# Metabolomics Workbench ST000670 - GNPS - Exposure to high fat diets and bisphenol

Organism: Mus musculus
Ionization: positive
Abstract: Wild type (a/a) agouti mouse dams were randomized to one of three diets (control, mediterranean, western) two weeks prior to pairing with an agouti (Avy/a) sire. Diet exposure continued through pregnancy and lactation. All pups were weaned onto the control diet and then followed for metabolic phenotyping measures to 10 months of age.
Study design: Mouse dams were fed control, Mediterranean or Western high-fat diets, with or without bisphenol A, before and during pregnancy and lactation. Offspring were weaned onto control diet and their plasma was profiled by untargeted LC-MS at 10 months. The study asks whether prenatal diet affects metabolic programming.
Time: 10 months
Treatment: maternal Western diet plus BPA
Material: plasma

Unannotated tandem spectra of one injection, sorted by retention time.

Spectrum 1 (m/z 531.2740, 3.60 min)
531.2747:100 119.0846:56 133.0642:15 307.1168:9 492.4093:9 397.1996:8 363.1700:7 475.2961:7 419.2339:6 413.2636:5 243.1013:5 235.1475:4 411.1782:4 492.3243:2 263.1262:2 251.0470:2 135.0810:1 492.1661:1 397.2222:1 117.0702:1 217.1249:1 115.0545:1 261.1089:1 129.0536:1 253.1521:1 311.6820:1 279.1180:1 496.1440:1

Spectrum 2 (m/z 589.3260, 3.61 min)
589.3256:100 531.2731:59 59.0616:29 411.1819:6 397.2032:4 531.3243:3 531.4344:3 243.0989:3 133.0645:2 531.3950:2 400.2805:2 307.1139:2 119.0842:2 531.4485:2 263.1258:2 397.2322:1 475.3121:1 531.4180:1 531.3702:1 492.4037:1 251.0389:1 342.2385:1 554.4100:1 547.2715:1 529.5807:1

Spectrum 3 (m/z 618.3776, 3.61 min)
589.3250:100 618.3792:96 531.2745:29 88.1125:26 559.1622:10 589.4323:8 228.2682:6 589.2463:2 558.1682:2 355.2491:2 456.3324:2 589.3885:2 589.4913:2 133.0711:2 397.2071:1 59.0660:1 198.1216:1

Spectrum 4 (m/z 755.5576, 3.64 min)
480.2755:100 498.2862:45 755.5562:33 738.5311:29 462.2655:26 355.2593:9 531.2715:8 337.2515:8 576.3298:6 126.0209:5 319.2395:2 720.5204:2 365.1342:2 397.1991:2 415.3060:2 450.2674:1

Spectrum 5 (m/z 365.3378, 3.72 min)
341.3061:100 341.0946:56 282.1433:51 109.1001:30 323.1356:23 341.2561:21 347.3223:20 291.2901:17 341.1871:17 330.2493:17 67.0579:16 305.3223:12 323.2050:7 245.2452:7 99.0649:7 291.2786:7 342.9517:6 324.1953:6 59.0637:6 307.1722:6 240.1671:5 347.2792:4 341.2327:4 263.1453:4 241.1360:4

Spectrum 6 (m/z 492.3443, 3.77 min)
102.1273:100 447.2888:45 492.3437:42 475.2941:38 363.1695:32 419.2364:13 423.3218:9 307.1071:9 464.3127:8 464.3684:7 149.0237:6 251.0451:6 181.0255:5 60.0821:4 391.2831:4 464.2732:3 101.1094:3 447.3208:2 325.2121:2 100.1109:2 464.4538:1 464.4134:1 429.0797:1 441.3271:1 359.0255:1 423.3498:1 421.2160:1 405.1160:1

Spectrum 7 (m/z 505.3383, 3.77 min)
505.3400:100 492.3384:70 363.1693:32 475.2998:31 59.0616:31 492.4039:30 419.2313:20 447.2808:9 307.1056:8 251.0484:7 133.0630:7 187.1457:5 464.3117:4 338.2164:4 188.1463:3 149.0246:3 460.2854:3 447.3063:3 492.4362:3 133.0674:3 119.0830:3 161.1465:2 391.2823:2 422.2368:2 386.2607:2 475.2783:2 307.1260:2 128.9532:2

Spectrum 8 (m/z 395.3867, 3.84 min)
358.3058:100 59.0617:18 395.3841:13 341.0911:10 378.3151:7 358.3676:3 358.2640:2 60.0638:2 358.1964:2 358.2166:2 60.0827:2 319.3038:2 292.9865:1 247.0527:1 195.1161:1 150.0220:1 149.0211:1 335.0302:1

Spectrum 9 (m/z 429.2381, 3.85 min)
429.2383:100 395.3410:17 395.3890:12 358.3037:10 378.3220:4 165.0918:4 383.3343:2 299.0362:2 59.0661:1 395.2684:1 395.3089:1 184.0740:1 395.2389:1 358.3662:1 257.0141:1 252.1320:1 109.1001:1 88.1142:1 350.3309:1

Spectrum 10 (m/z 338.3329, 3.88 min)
336.3250:100 319.2970:62 301.2867:17 338.3288:11 321.3070:5 252.2281:5 135.1134:4 263.2423:4 189.1623:4 254.2420:3 259.2446:3 238.2133:3 226.2177:2 221.2217:2 119.0881:2 303.2903:2 181.1574:2 84.0793:2 336.1811:2 336.2683:2 149.1308:2 205.1912:2 203.1785:2 191.1787:2 163.1486:2 161.1385:2 193.1937:2 149.0247:1

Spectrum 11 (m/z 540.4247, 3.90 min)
540.4259:100 512.4007:27 421.3636:21 495.3668:16 449.3640:13 512.3403:13 467.3739:12 327.2043:11 379.3530:10 477.3569:8 177.0911:8 512.4203:6 323.3296:6 477.3825:5 512.3092:5 333.3125:4 431.3481:4 363.3268:4 389.3362:4 435.3475:3 389.2876:3 523.4651:3 407.3464:3 327.1743:2 433.3755:2 381.3295:2 371.3308:2 365.2690:2

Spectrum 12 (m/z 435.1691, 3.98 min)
360.3245:100 435.1654:58 228.9976:33 418.1661:32 183.0379:28 341.3466:21 163.0729:20 379.1036:17 184.0770:16 343.1566:10 360.2190:8 341.0939:8 360.3610:7 279.0934:4 265.2450:4 232.9620:4 165.0278:4 417.3438:4 360.1761:3 159.0236:3 88.1102:3 332.1744:2 100.1101:1 147.0146:1

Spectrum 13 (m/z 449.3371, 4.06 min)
59.0621:100 449.3354:45 430.3873:26 297.2792:8 333.3079:3 439.3452:2 392.2889:2 351.3247:1 430.2475:1 409.3278:1 395.3483:1

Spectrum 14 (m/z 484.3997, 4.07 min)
484.3972:100 461.3223:58 417.3308:18 449.3348:16 467.3233:9 455.3429:5 443.3502:5 101.0584:5 461.3564:3 218.0777:3 411.2616:3 461.3984:3 461.2775:3 217.1405:2 467.3844:2 430.3799:2 383.3260:2 439.3392:2 285.1850:2 461.1699:2 449.3622:2 443.3865:2 430.3992:1 424.2897:1 87.0431:1 128.9549:1 177.1296:1 153.0906:1

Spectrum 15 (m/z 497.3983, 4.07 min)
484.4009:100 497.3990:90 484.3803:58 59.0619:37 484.3390:33 415.2661:24 467.3182:21 184.0718:19 411.2738:15 461.3282:11 283.1790:10 479.3972:8 453.2661:8 439.3613:8 185.0764:7 461.3108:7 401.2857:6 443.3322:5 420.7981:5 233.1744:5 411.2552:5 402.3820:5 355.2021:4 339.1658:4 284.2336:4 484.2704:3 479.3323:3 462.3876:3

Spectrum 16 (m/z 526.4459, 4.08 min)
526.4424:100 88.1120:91 497.3415:39 497.3952:25 184.0726:16 415.2784:11 497.2712:7 497.4349:7 484.3792:5 497.3719:4 185.0756:4 462.4088:4 417.3267:3 413.2626:3 124.9971:3 449.3323:3 420.3523:3 327.1991:3 284.1717:2 261.1739:2 524.7611:2 383.3315:2 87.0457:2 484.3997:2 327.2144:2 133.0836:1 237.1481:1 104.1062:1

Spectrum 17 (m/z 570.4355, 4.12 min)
570.4348:100 177.0899:75 429.2387:18 371.2048:12 133.0632:6 553.4140:2 429.3098:2 413.2651:1 133.0851:1 184.0706:1 178.1926:1 180.1499:1 178.0588:1

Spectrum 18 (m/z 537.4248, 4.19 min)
537.4240:100 59.0622:25 451.3098:3 300.0616:3 385.2980:3 477.3811:2 417.2832:2 147.1118:2 477.3080:2 435.2932:2 504.1125:2 433.2542:1 520.1380:1 520.3826:1 149.0462:1 345.9756:1 436.3390:1 376.3528:1 375.2764:1 350.2491:1 344.9652:1 299.0494:1 520.2523:1 502.2416:1 479.3746:1 477.2492:1 360.0274:1 147.0295:1

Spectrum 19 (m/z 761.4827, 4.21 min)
761.4827:100 219.1730:68 184.0720:11 701.4020:10 744.4551:9 537.4252:4 179.1056:3 436.3401:3 537.3287:3 688.3961:3 744.5641:3 619.4028:2 655.2135:2 632.3291:2 326.3381:2 743.5416:1 185.0747:1 618.4267:1 203.1429:1 759.1539:1 614.2019:1 371.3192:1 371.1902:1 701.3065:1 537.3882:1 614.1588:1 391.2793:1 391.2917:1

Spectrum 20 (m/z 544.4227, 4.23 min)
544.4185:100 479.3770:72 355.2458:64 383.2773:54 355.2825:48 419.3506:16 383.3053:11 184.0716:10 461.3606:7 155.1400:6 509.3179:5 335.2566:5 526.3261:4 173.1165:3 321.2467:3 279.1958:3 155.1040:3 154.1192:3 413.2614:3 462.3601:3 127.1090:3 153.0549:3 293.2158:2 479.3323:2 307.2209:2 479.3054:2 485.2775:2 484.1208:2

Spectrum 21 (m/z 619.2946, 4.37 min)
606.4473:100 588.4552:13 619.2939:13 184.0720:7 352.2507:6 334.2390:5 570.4542:3 602.4084:2 589.2783:2

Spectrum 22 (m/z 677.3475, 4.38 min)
617.1755:100 606.4513:23 677.3427:18 619.2917:14 616.1711:8 619.4021:7 619.1840:4 558.1638:4 59.0621:3 589.2863:3 588.4706:3 619.4656:2 602.4143:2 557.1613:2 570.4514:1 334.2452:1 617.7751:1

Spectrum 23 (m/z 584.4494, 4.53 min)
360.3220:100 584.4474:47 177.0893:31 371.2055:5 133.0629:3 247.0036:2 497.2756:1

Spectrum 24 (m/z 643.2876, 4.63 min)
643.2899:100 626.4109:25 119.0844:5 120.0880:2 506.3549:1 625.4073:1 492.3365:1 641.2319:1 385.2933:1 386.2972:1 488.3450:1

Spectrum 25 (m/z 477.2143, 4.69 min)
417.1571:100 335.1753:44 361.0949:29 279.1126:21 271.2038:13 223.0502:12 305.0321:12 215.1414:9 477.2144:4 243.1723:3 241.0610:3 147.1156:3 213.1620:3 159.0790:2 229.0014:2 193.0396:2 57.0715:2 297.1228:2 435.1679:1 147.0186:1 343.0859:1

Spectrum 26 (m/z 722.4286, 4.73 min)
722.4241:100 621.3069:56 102.1277:21 679.3587:18 509.1814:4 565.2442:3 433.1518:1 453.1194:1 335.1744:1

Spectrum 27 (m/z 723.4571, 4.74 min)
622.3101:100 621.3055:49 102.1273:33 509.1806:7 103.1302:6 510.1846:5 566.2480:4 565.2451:3 453.1201:2 433.1494:2 434.1538:2 335.1724:1 223.0491:1 103.0865:1 454.1233:1 279.1140:1 336.1788:1 271.2025:1 184.0730:1

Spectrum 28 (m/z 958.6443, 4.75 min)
621.3070:100 958.6401:43 723.4294:11 565.2449:9 509.1823:8 622.3099:8 335.1749:2 453.1212:1 271.2041:1 338.3377:1

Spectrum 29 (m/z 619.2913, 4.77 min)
594.4440:100 565.2408:25 184.0716:21 509.1806:14 576.4360:8 411.3844:4 397.3748:3 569.2359:3 453.1232:2 241.0612:1

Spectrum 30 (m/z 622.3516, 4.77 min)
510.1862:100 566.2484:73 509.1828:37 454.1243:25 223.0505:16 336.1789:15 453.1201:15 279.1129:14 565.2453:13 335.1756:11 280.1165:11 272.2074:10 224.0537:8 271.2035:7 434.1545:5 620.3163:4 398.0610:4 215.1413:4 433.1512:4 397.0583:3 216.1447:3 241.0605:2 594.4444:2 297.1231:2 242.1970:2 243.1724:1 159.0789:1 298.1259:1
